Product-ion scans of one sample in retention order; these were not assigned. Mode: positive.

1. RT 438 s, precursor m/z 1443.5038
Large, 50-100%: 136.076 | Medium, 10-50%: 86.097 / 249.125

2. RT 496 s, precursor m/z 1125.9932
Large, 50-100%: 86.097 / 136.076 | Medium, 10-50%: 185.165 / 213.160 / 215.140 / 326.243 | Small, 0-10%: 284.125 / 1119.740 / 1122.490

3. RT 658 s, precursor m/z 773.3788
Large, 50-100%: 331.130 / 387.192 | Medium, 10-50%: 175.015 | Small, 0-10%: 773.377

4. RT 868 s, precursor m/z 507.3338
Large, 50-100%: 104.107 | Medium, 10-50%: 86.097 / 125.000 / 184.074

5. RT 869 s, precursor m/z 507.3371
Large, 50-100%: 104.107 | Medium, 10-50%: 86.097 / 125.000 / 184.074

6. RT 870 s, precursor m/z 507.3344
Large, 50-100%: 104.107 | Medium, 10-50%: 86.097 / 125.000 / 184.073

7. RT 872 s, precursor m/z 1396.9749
Large, 50-100%: 466.329 | Medium, 10-50%: 931.648 / 1396.970 | Small, 0-10%: 312.326

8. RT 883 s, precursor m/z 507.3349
Large, 50-100%: 104.107 | Medium, 10-50%: 125.000 / 184.074

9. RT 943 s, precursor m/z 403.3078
Large, 50-100%: 136.062 / 171.138 | Small, 0-10%: 73.029 / 121.065

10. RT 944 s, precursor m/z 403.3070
Large, 50-100%: 171.138 | Medium, 10-50%: 136.062 | Small, 0-10%: 99.117 / 121.065

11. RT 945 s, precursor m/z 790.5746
Large, 50-100%: 184.073 / 790.568 | Medium, 10-50%: 86.097

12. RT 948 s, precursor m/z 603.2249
Large, 50-100%: 603.222 | Medium, 10-50%: 498.206 / 527.207 | Small, 0-10%: 444.229 / 484.191

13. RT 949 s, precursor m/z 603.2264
Large, 50-100%: 603.223 | Medium, 10-50%: 498.205 / 527.207 | Small, 0-10%: 221.153 / 482.209 / 484.192

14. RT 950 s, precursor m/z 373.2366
Large, 50-100%: 304.300 / 373.233 | Medium, 10-50%: 93.070 / 120.081 / 134.096

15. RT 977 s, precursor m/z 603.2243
Large, 50-100%: 603.222 | Medium, 10-50%: 498.205 / 527.208 | Small, 0-10%: 484.190

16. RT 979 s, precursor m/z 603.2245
Large, 50-100%: 603.222 | Medium, 10-50%: 498.203 / 527.207 | Small, 0-10%: 472.223 / 484.187

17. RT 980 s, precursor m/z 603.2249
Large, 50-100%: 603.221 | Medium, 10-50%: 498.205 / 527.208 | Small, 0-10%: 484.192

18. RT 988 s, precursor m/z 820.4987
Large, 50-100%: 184.073 / 277.180 | Medium, 10-50%: 137.060 / 231.175 / 249.185 / 617.477 / 802.484 / 820.496 | Small, 0-10%: 111.045 / 203.179 / 351.216 / 635.489

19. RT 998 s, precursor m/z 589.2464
Large, 50-100%: 589.244 | Medium, 10-50%: 485.234 / 529.224 | Small, 0-10%: 472.225

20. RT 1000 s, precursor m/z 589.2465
Large, 50-100%: 589.244 | Medium, 10-50%: 485.235 / 529.224 | Small, 0-10%: 471.220

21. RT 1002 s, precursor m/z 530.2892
Large, 50-100%: 515.245 | Medium, 10-50%: 389.269 / 500.220 | Small, 0-10%: 103.040

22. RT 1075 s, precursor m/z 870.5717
Large, 50-100%: 104.107 / 870.570 | Medium, 10-50%: 132.102 / 184.074 | Small, 0-10%: 277.179

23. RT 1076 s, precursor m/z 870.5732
Large, 50-100%: 104.107 / 870.570 | Medium, 10-50%: 132.102 / 184.073 | Small, 0-10%: 277.179

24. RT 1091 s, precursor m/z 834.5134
Large, 50-100%: 184.073 / 277.180 | Medium, 10-50%: 137.060 / 249.184 / 617.477 / 834.511 | Small, 0-10%: 86.097 / 104.107 / 111.044 / 351.217 / 649.504 / 802.487

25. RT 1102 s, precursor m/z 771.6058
Large, 50-100%: 184.073 | Medium, 10-50%: 185.077 / 769.591 | Small, 0-10%: 86.097 / 104.107 / 125.000

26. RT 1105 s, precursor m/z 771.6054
Large, 50-100%: 184.073 | Medium, 10-50%: 185.076 / 769.589 | Small, 0-10%: 86.097 / 104.107 / 125.000

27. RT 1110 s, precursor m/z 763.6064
Large, 50-100%: 184.073 | Medium, 10-50%: 393.297 | Small, 0-10%: 86.096 / 124.999 / 185.076

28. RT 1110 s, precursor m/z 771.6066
Large, 50-100%: 184.073 | Medium, 10-50%: 185.076 / 769.590 | Small, 0-10%: 86.097 / 125.000

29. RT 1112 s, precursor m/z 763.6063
Large, 50-100%: 184.073 | Medium, 10-50%: 393.298 | Small, 0-10%: 86.097 / 125.000 / 185.077

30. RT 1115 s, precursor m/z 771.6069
Large, 50-100%: 184.073 | Medium, 10-50%: 185.076 / 769.590 | Small, 0-10%: 86.097 / 104.107 / 125.000

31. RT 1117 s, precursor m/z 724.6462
Large, 50-100%: 460.400 / 724.642 | Medium, 10-50%: 184.074 | Small, 0-10%: 144.103

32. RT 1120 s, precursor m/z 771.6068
Large, 50-100%: 184.073 | Medium, 10-50%: 185.076 / 769.591 | Small, 0-10%: 86.096 / 104.107 / 125.000

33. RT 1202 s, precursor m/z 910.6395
Large, 50-100%: 104.107 / 892.629 / 910.639 | Medium, 10-50%: 132.102 | Small, 0-10%: 178.107

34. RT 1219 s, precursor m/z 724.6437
Large, 50-100%: 460.399 / 724.642 | Medium, 10-50%: 104.107 | Small, 0-10%: 85.028 / 144.101

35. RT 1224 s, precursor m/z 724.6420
Large, 50-100%: 460.400 / 724.643 | Medium, 10-50%: 104.107 | Small, 0-10%: 85.028 / 162.112

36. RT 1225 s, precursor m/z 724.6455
Large, 50-100%: 460.399 / 724.642 | Medium, 10-50%: 104.107 | Small, 0-10%: 144.102

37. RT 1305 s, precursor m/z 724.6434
Large, 50-100%: 460.399 / 724.642 | Medium, 10-50%: 361.275 | Small, 0-10%: 144.102

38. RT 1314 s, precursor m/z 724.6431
Large, 50-100%: 460.399 / 724.642 | Medium, 10-50%: 361.273 / 722.626 | Small, 0-10%: 162.113

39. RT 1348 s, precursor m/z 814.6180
Large, 50-100%: 814.617 | Medium, 10-50%: 104.107 / 184.073 | Small, 0-10%: 811.622

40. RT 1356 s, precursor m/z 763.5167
Large, 50-100%: 101.071 / 184.073 | Small, 0-10%: 236.150 / 760.604

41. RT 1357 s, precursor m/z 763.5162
Large, 50-100%: 101.071 / 184.073 | Small, 0-10%: 236.149 / 761.606

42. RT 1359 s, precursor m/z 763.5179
Large, 50-100%: 101.071 / 184.073 | Small, 0-10%: 104.107 / 236.150 / 760.606

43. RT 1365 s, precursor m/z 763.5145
Large, 50-100%: 101.071 / 184.073 | Small, 0-10%: 236.149 / 760.603

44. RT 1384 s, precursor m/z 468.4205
Large, 50-100%: 468.419 | Medium, 10-50%: 83.086 / 97.102 | Small, 0-10%: 109.102

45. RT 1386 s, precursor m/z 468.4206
Large, 50-100%: 468.419 | Medium, 10-50%: 83.086 / 97.101 | Small, 0-10%: 69.070

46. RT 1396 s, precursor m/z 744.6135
Large, 50-100%: 184.073 / 744.611 | Medium, 10-50%: 460.400 / 742.574 | Small, 0-10%: 86.096

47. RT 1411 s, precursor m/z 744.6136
Large, 50-100%: 460.399 / 744.611 | Medium, 10-50%: 184.073 | Small, 0-10%: 144.102 / 742.572

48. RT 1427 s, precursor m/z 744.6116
Large, 50-100%: 184.073 | Medium, 10-50%: 460.399 / 744.609 | Small, 0-10%: 86.097 / 125.000 / 742.571

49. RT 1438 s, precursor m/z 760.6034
Large, 50-100%: 184.074 | Medium, 10-50%: 236.149 / 760.600 | Small, 0-10%: 86.097 / 522.379 / 758.565

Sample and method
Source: Orbicella faveolata
Mass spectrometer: impact II
Preparation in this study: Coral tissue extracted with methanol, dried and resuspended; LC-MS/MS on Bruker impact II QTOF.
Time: Fall
Health: healthy (SCTLD absent)
Setting: Sand
Treatment: amoxicillin
Material: coral tissue extract
Dataset: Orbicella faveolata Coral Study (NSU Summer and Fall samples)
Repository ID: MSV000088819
